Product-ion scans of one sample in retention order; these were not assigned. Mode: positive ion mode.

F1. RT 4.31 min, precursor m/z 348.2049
302.1978  10000
110.0757  1632
348.2060  1619
303.2015  1504
136.0553  718
284.1867  319

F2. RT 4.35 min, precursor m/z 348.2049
302.1984  10000
149.1012  3743
131.0900  2443
303.2015  2045
110.0730  1957
107.0890  1175
275.2117  1143
348.2029  1069
95.0541  874
147.1217  809
189.1380  759
105.0739  717
121.0698  717
121.1061  698

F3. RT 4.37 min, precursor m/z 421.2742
351.2454  10000
369.2562  7661
333.2335  4324
367.2390  4285
197.1395  4158
241.1673  3918
145.1065  3506
147.1227  3442
121.0700  3369
157.1080  3108
259.1799  3076
199.1555  3059
159.1230  2705
223.1564  2583

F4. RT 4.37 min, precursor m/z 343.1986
163.0814  10000
105.0376  9248
147.1227  5879
133.0658  4751
87.0590  3638
133.1060  3423
193.1290  3406
165.1346  2139
131.0911  1996
262.1550  1992
175.1190  1873
149.1009  1780
116.0387  1676
95.0527  1588

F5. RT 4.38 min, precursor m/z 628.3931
204.0943  10000
126.0596  4070
138.0598  3923
186.0820  2952
168.0716  2198
144.0702  1304
205.0968  858
162.1177  549
271.2164  474
127.0618  422
84.0483  343
413.3174  320
139.0628  306
187.0858  303

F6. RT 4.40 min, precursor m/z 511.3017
511.3023  10000
85.0320  2416
144.1074  2389
130.0908  2249
331.2024  1008
131.0906  840
187.1541  724
274.1190  707
145.1062  698
308.1794  640
119.0903  576
147.1217  521
159.1223  517
148.1015  508

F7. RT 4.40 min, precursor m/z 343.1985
105.0378  10000
163.0818  9741
147.1221  9082
133.0660  8594
193.1289  5767
133.1055  5508
262.1537  3889
175.1172  3303
165.1329  2600
87.0596  2437
116.0382  2048
119.0897  2014
105.0743  1945
74.0278  1652

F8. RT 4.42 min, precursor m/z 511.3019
511.3019  10000
130.0900  2605
144.1069  2583
85.0317  2338
331.2031  1902
297.2306  1575
145.1080  1438
147.1217  1034
131.0891  986
315.2418  974
159.1225  950
274.1203  854
201.1699  852
187.1538  831

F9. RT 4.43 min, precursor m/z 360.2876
85.0320  10000
163.0815  8789
360.2873  5845
105.0369  5176
283.2001  2344
163.1531  1965
144.1056  1840
93.0738  1125
107.0894  939
181.1632  908
149.0660  797
111.0856  781
133.1092  718
255.1183  706

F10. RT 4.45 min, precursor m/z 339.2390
84.0841  10000
339.2391  8193
276.2046  6230
321.2279  4817
210.1559  3018
193.1283  2363
154.0929  1912
129.1067  1907
337.1152  1786
105.0374  1627
147.1219  1580
165.1317  1361
133.1052  1356
168.1071  1299

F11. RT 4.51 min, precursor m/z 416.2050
149.0645  10000
414.3498  1282
105.0383  1172
150.0668  763
193.0906  591
145.0528  561
99.0476  444
233.1102  440
89.0630  313

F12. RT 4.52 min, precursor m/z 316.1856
149.0647  10000
105.0371  4146
147.1216  2585
133.1056  1808
193.1286  1639
106.0537  1273
150.0685  1169
105.0736  938
165.1340  822
137.0652  629
252.1680  623
151.0794  619
95.0901  594
196.1029  594

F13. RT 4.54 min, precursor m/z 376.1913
258.1102  10000
294.1791  6782
105.0376  3691
215.0288  3364
197.0190  2390
163.0796  2362
313.1049  1910
149.0648  1797
295.0956  1510
248.1723  1495
147.1230  1078
179.0069  815
193.1293  810
295.1833  807

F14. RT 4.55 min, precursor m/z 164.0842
105.0389  10000
95.0526  3152
77.0422  2079
106.0423  682

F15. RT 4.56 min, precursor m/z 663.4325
163.0807  10000
239.1364  1063
164.0841  1017
105.0372  759

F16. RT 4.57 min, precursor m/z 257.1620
105.0371  10000
163.0807  4568
215.0297  1348
106.0403  1172
197.0183  919
164.0838  532
95.0534  459
179.0072  439
85.0321  435
144.1068  370

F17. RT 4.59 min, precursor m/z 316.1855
149.0644  10000
105.0370  3826
85.0319  2576
209.0661  2448
150.0680  1208
255.1676  1140
147.1218  1020
314.2422  863
227.1246  820
133.1053  696
157.0551  543
106.0536  493
144.1066  490
210.0696  459

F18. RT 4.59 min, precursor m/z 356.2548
153.1324  10000
130.0542  5718
135.1210  4824
356.2552  4731
84.0477  3398
147.1210  3206
148.0651  2832
102.0581  2260
107.0898  1959
93.0733  1862
193.1281  1780
85.0318  1741
232.1252  1696
144.1068  1421

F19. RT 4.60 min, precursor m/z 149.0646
105.0384  10000
95.0521  3213
77.0415  1797
149.0647  1461
106.0422  377
96.0563  369

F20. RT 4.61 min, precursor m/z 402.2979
402.2980  10000
155.1483  3420
163.1536  2888
137.1367  2622
121.1049  1550
95.0890  1549
144.1068  1135
199.1764  1087
81.0732  919
181.1643  836
85.0321  818
107.0891  780
325.2086  527
156.1525  396

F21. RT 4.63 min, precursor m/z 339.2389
293.2317  10000
275.2206  8301
84.0843  3738
248.2090  2886
164.0996  1476
250.1882  1469
150.0959  1460
258.1937  1414
294.2361  1394
165.1073  1339
276.2215  1241
138.1323  1191
163.0914  1112
138.0962  875

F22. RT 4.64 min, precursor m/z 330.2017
149.0643  10000
105.0373  2727
147.1220  2185
248.1722  1481
133.1043  1259
165.1326  1205
120.0687  1002
193.1280  994
95.0889  908
105.0742  820
102.0589  800
151.1170  682
294.1822  617
119.0899  548

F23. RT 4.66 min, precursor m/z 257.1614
85.0315  10000
162.1172  9204
105.0376  5117
144.1065  4717
105.0733  3833
163.0807  2327
119.0886  2220
91.0573  1995
215.0293  1448
79.0575  1270
133.1051  1250
103.0421  1206
133.0687  1179
107.0521  1172

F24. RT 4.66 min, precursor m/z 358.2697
137.1367  10000
358.2696  8584
95.0888  7485
155.1478  5742
81.0731  3308
144.1061  1755
85.0315  1126
299.1942  880
138.1402  812
96.0920  640
145.0537  631
156.1520  614
163.0790  543
105.0372  468

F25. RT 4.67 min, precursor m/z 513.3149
513.3148  10000
85.0315  2502
130.0903  2264
144.1063  2198
333.2161  2119
189.1687  983
203.1855  736
119.0894  695
133.1051  619
299.2468  613
183.0704  558
274.1190  527
213.1295  511
281.2335  465

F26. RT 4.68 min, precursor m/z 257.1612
85.0317  10000
162.1173  9180
105.0370  4524
105.0733  4194
144.1062  4153
119.0889  2612
91.0573  2441
163.0810  2351
79.0574  1649
93.0727  1560
103.0424  1393
107.0525  1306
133.1047  1226
133.0682  1097

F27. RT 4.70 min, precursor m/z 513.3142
513.3151  10000
85.0319  2703
144.1060  2366
130.0901  2137
333.2148  1948
310.1944  1489
213.1297  1305
387.2179  1061
189.1701  999
369.2040  822
203.1849  727
274.1190  726
183.0709  721
119.0899  699

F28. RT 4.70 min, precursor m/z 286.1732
147.1214  10000
133.1049  6460
222.1551  6353
165.1321  3562
105.0731  3528
81.0728  3062
95.0882  2886
193.1276  2668
137.0641  2119
175.1172  2100
109.0678  1947
91.0573  1790
119.0894  1733
166.0919  1635

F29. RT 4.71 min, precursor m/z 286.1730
147.1215  10000
133.1051  7812
222.1555  5879
95.0889  4099
81.0734  3701
165.1319  3689
119.0886  3027
193.1281  2959
105.0733  2778
109.0687  2617
109.1045  2227
175.1174  2218
91.0573  1973
137.0636  1956

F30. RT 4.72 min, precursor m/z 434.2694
175.1164  10000
117.0735  8501
377.1687  7427
131.0891  6753
157.1063  4941
133.1045  4346
401.3184  3069
299.1469  2771
317.1467  2717
149.1371  2712
195.1438  2708
105.0727  2656
177.1328  2568
95.0515  2534

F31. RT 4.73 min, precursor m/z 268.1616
149.0641  10000
105.0363  3928
105.0720  1025
81.0728  906
95.0908  862
147.1185  775
109.1042  655
87.0467  605
69.0728  578
222.1569  562
93.0738  551
95.0531  508
135.1233  475
130.0795  431

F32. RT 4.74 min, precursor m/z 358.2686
95.0885  10000
358.2687  9482
137.1363  8579
155.1474  5942
81.0727  4460
144.1054  2190
85.0313  1007
96.0920  873
138.1387  781
299.1935  668
156.1513  587
145.0534  461
67.0576  450
163.0799  443

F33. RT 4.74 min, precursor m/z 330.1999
149.0638  10000
105.0370  2418
147.1209  1953
133.1044  1910
193.1276  1388
248.1722  1186
120.0690  1142
102.0583  1059
165.1323  1055
74.0630  758
105.0722  609
294.1798  596
151.1151  539
95.0890  535

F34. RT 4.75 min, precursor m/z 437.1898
435.1745  10000
435.2853  1810
437.1872  1473
377.1672  1407
435.2496  741
175.1155  463
378.1712  380
401.3175  373
131.0883  370
157.1059  361
117.0721  358
317.1459  354

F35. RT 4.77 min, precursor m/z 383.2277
116.0739  10000
222.1543  3289
173.0965  2688
109.1043  1542
70.0680  1437
180.1054  1160
147.1210  987
193.1280  872
117.0762  638
166.0903  624
250.1499  586
95.0885  580
154.0900  568
191.1113  549

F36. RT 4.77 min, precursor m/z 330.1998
149.0634  10000
120.0683  2786
105.0366  2197
102.0584  2074
147.1201  1748
133.1043  1670
74.0632  1255
165.1314  983
193.1277  895
105.0733  875
248.1699  818
294.1786  606
150.0687  596
137.0625  519

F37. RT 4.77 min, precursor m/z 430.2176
149.0638  10000
235.1382  1818
175.1163  1359
105.0365  974
150.0667  786
193.0904  492
89.0628  441
133.1038  418
113.0626  409
247.1252  372
115.0425  309

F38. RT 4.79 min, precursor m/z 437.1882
435.1737  10000
235.1389  2063
377.1666  1686
175.1155  1312
437.1836  948
317.1446  576
236.1414  316
133.1043  312

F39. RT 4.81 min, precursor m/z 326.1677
149.0633  10000
143.0736  2859
105.0369  2039
99.0468  1603
150.0664  999
105.0712  323
106.0405  302

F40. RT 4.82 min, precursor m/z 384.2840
116.0736  10000
222.1545  9521
384.2829  7881
85.0315  6646
109.1039  4832
144.1051  3379
180.1062  3279
223.1733  3188
205.1646  2974
133.1043  2732
99.0830  2466
382.2676  2433
173.0968  2382
161.1363  2366

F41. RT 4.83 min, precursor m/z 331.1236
149.0634  10000
105.0364  2722
150.0668  1244
331.1218  586

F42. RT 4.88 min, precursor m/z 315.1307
149.0633  10000
209.0644  4409
105.0360  3569
253.0920  1113
153.0739  1033
150.0670  758
210.0684  676
181.0689  555
106.0397  308

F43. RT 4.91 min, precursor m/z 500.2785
243.1523  10000
144.1050  6802
261.1162  5171
203.1204  2224
377.1654  2219
497.2113  2209
437.1873  2169
242.1425  1915
393.2947  1854
268.1601  1664
336.2234  1664
133.1038  1598
244.1542  1505
85.0309  1436

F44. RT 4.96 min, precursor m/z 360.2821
85.0308  10000
360.2833  6782
163.0789  2493
144.1049  2390
105.0355  2035
145.0530  1775
283.1971  934
163.1516  593
181.1638  507
95.0875  454
103.0413  414
164.0826  383
86.0340  358
97.1027  315

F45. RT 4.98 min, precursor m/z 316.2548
85.0308  10000
316.2549  2759
149.0627  1479
144.1050  1327
257.1810  1273
155.1467  808
105.0358  614
86.0344  332

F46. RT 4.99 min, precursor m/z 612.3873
204.0907  10000
126.0575  5229
138.0579  3599
186.0801  2108
168.0690  1750
144.0685  1084
205.0941  999
127.0607  412
84.0466  317

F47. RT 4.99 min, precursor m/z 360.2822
85.0309  10000
360.2812  8057
163.0791  2996
144.1042  2292
105.0353  2098
145.0520  1827
283.1965  837
163.1526  687
181.1639  625
149.0625  558
179.0739  479
135.0480  476
344.2651  392
213.1360  383

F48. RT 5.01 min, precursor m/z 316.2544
85.0308  10000
149.0625  2927
316.2542  2366
105.0359  1289
144.1049  1284
257.1793  1031
155.1464  595
86.0342  412
150.0670  358

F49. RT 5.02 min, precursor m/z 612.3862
204.0900  10000
126.0576  6040
138.0577  3721
186.0788  2101
168.0692  1718
144.0682  1021
369.2488  773
205.0949  762
127.0599  507
299.1459  503
84.0455  500
149.0617  497
139.0601  440
609.3279  403

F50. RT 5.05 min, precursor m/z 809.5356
369.2490  10000
351.2379  3074
370.2515  2712
405.2708  2103
333.2275  1951
387.2609  1098
235.1737  1055
352.2421  914
406.2758  677
173.0986  542
334.2338  533
371.2553  374
247.1722  332

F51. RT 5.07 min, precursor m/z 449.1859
449.1866  10000
333.1012  2405
334.1027  339
446.2524  281
447.2537  268
121.0667  231
233.0816  208
369.2500  190
370.2539  143
145.1043  125
163.0788  112
136.0628  112
333.2319  106
351.2328  105

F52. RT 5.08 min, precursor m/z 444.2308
149.0622  10000
105.0350  1117
163.0791  1089
159.0692  825
150.0660  798
233.0831  781
275.1154  756
145.0516  646
193.0899  596
101.0252  552
333.1009  504
351.1539  448
235.1098  329
105.0724  321

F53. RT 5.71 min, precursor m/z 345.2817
85.0287  10000
144.1012  1328
285.2049  1260
345.2817  893
183.1735  517
86.0322  515
105.0334  337
163.0750  323

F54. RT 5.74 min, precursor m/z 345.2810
85.0287  10000
144.1014  1632
285.2055  1301
163.0748  1239
105.0331  1164
345.2808  961
183.1729  612
147.1161  389
286.2092  334
86.0315  329

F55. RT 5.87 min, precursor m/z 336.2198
336.2193  10000
294.2402  5860
105.0343  2538
91.0530  2519
79.0531  1957
163.0740  1899
105.0704  1648
149.0594  1608
276.2272  1560
107.0845  1531
133.0634  1221
147.1153  1221
119.0846  1202
247.0804  1143

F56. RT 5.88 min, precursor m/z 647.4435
335.2164  10000
336.2198  2003
337.1018  1362
337.2291  673

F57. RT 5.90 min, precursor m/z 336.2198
336.2186  10000
294.2412  5627
163.0720  5546
95.0846  5511
93.0684  4636
109.1002  4168
119.0826  4133
121.0630  3326
105.0335  3042
105.0672  2738
107.0480  2672
81.0715  2504
131.0838  2469
91.0527  2403

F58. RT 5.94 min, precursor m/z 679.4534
679.4550  10000
365.1326  2373
337.0995  755
366.1360  525
367.2081  522
363.1172  392
335.2167  266
199.1461  215
501.3526  197
677.3917  195
338.1055  177
368.2130  174
415.2780  161
337.2329  156

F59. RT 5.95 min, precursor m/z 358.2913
85.0281  10000
358.2920  5425
121.0275  3992
163.0748  3823
105.0326  3784
179.0688  2491
299.2174  2067
144.1013  1461
197.1901  1111
135.1153  1083
356.3507  1021
109.1006  942
147.1153  751
161.1299  737

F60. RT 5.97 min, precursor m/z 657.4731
369.1908  10000
117.0904  6650
165.0898  4387
387.2040  3374
617.3339  3030
247.0829  2886
175.1321  2769
335.2160  2578
351.1819  2363
287.1152  2148
357.2764  2072
269.1029  2024
341.1216  1982
370.1938  1929

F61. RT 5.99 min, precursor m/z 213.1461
105.0333  10000
149.0582  5454
95.0483  1500
81.0702  1365
106.0374  1271
79.0527  1025
93.0708  996
91.0519  814
77.0379  756
157.0197  486
150.0620  451

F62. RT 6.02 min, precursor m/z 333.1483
149.0579  10000
105.0325  2812
150.0612  1123

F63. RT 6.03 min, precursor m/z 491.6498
334.0925  10000
149.0579  6118
105.0324  3950
475.1006  2759
335.0951  1268
371.0758  1209
215.0199  1053
389.0861  939
285.0609  909
476.1043  850
150.0613  679
197.0096  599
267.0506  592
345.0607  399

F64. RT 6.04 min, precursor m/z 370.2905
85.0281  10000
370.2904  6265
149.0577  2705
311.2169  1805
144.0999  1737
191.1768  869
105.0332  651
135.1157  605
121.1001  581
209.1879  501
86.0319  402
109.1007  359
312.2172  328
97.0647  323

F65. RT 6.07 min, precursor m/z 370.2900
85.0279  10000
370.2887  6523
149.0571  3979
144.0993  1632
311.2160  1243
105.0330  1017
191.1759  842
209.1875  604
135.1138  571
97.0624  509
121.0976  481
109.0996  472
95.0841  377
157.0477  359

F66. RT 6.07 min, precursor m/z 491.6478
334.0913  10000
149.0574  6089
105.0322  4087
475.0991  2756
371.0742  1277
335.0939  1228
215.0193  1176
285.0604  992
389.0848  902
476.1029  795
150.0610  693
197.0088  638
267.0499  620
178.9984  346

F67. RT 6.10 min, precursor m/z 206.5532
105.0325  10000
197.0092  7925
178.9987  5674
160.9883  3159
95.0486  2354
77.0382  2125
168.9931  1177
150.9812  855
116.9988  745

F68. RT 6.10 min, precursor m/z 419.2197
141.0154  10000
169.0100  6782
187.0207  6626
159.0265  6025
123.0055  4358
149.0572  3523
215.0143  1505
142.0184  745
170.0128  723
113.0221  683
105.0324  657
197.0052  604
188.0225  575
125.0212  427

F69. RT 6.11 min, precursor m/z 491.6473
334.0910  10000
149.0574  6255
105.0320  4299
475.0984  2690
371.0738  1403
335.0941  1147
215.0189  933
389.0841  928
285.0599  846
150.0610  794
197.0090  781
476.1019  721
267.0497  629
178.9976  363

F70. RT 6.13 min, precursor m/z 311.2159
149.0571  10000
105.0320  4429
293.2058  1974
294.2109  316

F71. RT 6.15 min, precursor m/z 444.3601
444.3598  10000
85.0274  6279
367.2766  1902
144.0999  1342
265.2492  608
149.0560  478
269.1665  414
247.2366  374
368.2825  357
135.1158  351
283.1868  349
105.0315  337
107.0832  280
297.2013  268

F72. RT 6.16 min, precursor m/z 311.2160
149.0569  10000
105.0318  4602
293.2051  1041

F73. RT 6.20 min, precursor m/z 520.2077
149.0568  10000
150.0605  1139
105.0316  1129
193.0823  725
337.1199  397
99.0423  376

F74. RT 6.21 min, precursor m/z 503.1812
149.0569  10000
105.0317  1312
150.0600  1088
193.0816  490

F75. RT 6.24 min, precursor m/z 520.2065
149.0564  10000
105.0316  1248
150.0599  1215
193.0820  823
184.0702  475
337.1221  440
163.0733  357

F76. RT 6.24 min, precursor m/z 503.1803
149.0562  10000
105.0318  1830
150.0596  1111
193.0803  448
282.0762  367
163.0721  324

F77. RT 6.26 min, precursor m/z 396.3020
85.0268  10000
396.3017  9800
144.0994  2451
161.1284  784
217.1899  717
137.0907  713
83.0859  678
135.1129  643
147.1131  634
109.0991  625
119.0814  625
81.0689  607
107.0844  603
133.1002  590

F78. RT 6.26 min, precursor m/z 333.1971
149.0566  10000
105.0316  2849
150.0600  1127
215.0177  336

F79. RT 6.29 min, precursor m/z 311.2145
293.2050  10000
149.0564  6958
105.0310  3245
294.2084  1436
275.1959  616
95.0837  559
165.1236  459
125.0939  419
79.0531  412
151.1079  410
107.0839  392
81.0691  384
133.0985  383
97.1005  366

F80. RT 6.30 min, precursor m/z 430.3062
148.0573  10000
130.0475  8926
84.0439  2615
102.0540  2583
121.0993  822
149.0621  800
135.1133  617
247.2376  520
95.0850  459
265.2438  459
391.1571  457
93.0694  437
149.1299  379
131.0838  374

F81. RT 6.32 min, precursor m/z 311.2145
293.2041  10000
149.0566  2343
294.2075  1562
105.0317  1187
275.1933  498
125.0933  370
121.0617  352
107.0828  352
93.0685  335
165.1244  324
95.0831  307

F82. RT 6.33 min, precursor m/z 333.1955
149.0562  10000
105.0311  2896
150.0601  1075

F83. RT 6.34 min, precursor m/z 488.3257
488.3245  10000
85.0272  5806
145.0459  2878
144.0978  1743
204.1179  1102
149.0575  907
437.1783  750
419.1684  725
145.0967  639
105.0682  619
105.0305  520
293.2037  462
334.0870  462
131.0818  450

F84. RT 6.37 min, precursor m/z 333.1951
149.0559  10000
105.0306  2878
150.0591  1135

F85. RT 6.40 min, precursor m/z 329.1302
149.0557  10000
163.0713  4636
119.0464  4155
105.0312  2803
91.0523  545
150.0582  483
164.0742  435

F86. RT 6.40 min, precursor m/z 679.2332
365.1263  10000
351.1111  8530
337.0963  5898
366.1294  2520
352.1142  1630
338.0997  1403
361.2267  422
367.1326  413
363.2443  371
367.1640  369
365.2201  342
677.4074  320
677.3621  316

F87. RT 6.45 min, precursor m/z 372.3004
85.0266  10000
372.3003  6133
313.2279  2103
144.0976  1367
149.0551  944
211.2010  698
86.0296  350
95.0827  323
109.0975  319

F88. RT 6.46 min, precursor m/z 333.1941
149.0555  10000
105.0301  2678
333.1928  1439
150.0584  966
331.1769  368
329.1880  323
311.1779  312

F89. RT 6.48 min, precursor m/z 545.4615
255.2239  10000
237.2139  7070
219.2040  4675
256.2275  1809
149.1282  1422
153.1230  1278
238.2175  1251
135.1125  1221
139.1076  1194
163.1433  1121
167.1380  944
125.0926  851
181.1530  831
220.2077  814

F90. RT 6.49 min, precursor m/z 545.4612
255.2239  10000
237.2138  7329
219.2038  5156
256.2277  1956
153.1228  1504
149.1282  1469
238.2171  1389
139.1076  1224
135.1129  1124
163.1436  1011
167.1379  995
220.2070  934
125.0918  900
181.1532  895

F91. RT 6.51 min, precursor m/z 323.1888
136.9955  10000
155.0060  1322
109.0019  1185
156.9846  1139
223.0693  746
138.9741  652
98.9821  575
167.0810  436
195.0754  356
137.9980  351
211.0663  348

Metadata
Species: Homo sapiens
Acquired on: maXis
Preparation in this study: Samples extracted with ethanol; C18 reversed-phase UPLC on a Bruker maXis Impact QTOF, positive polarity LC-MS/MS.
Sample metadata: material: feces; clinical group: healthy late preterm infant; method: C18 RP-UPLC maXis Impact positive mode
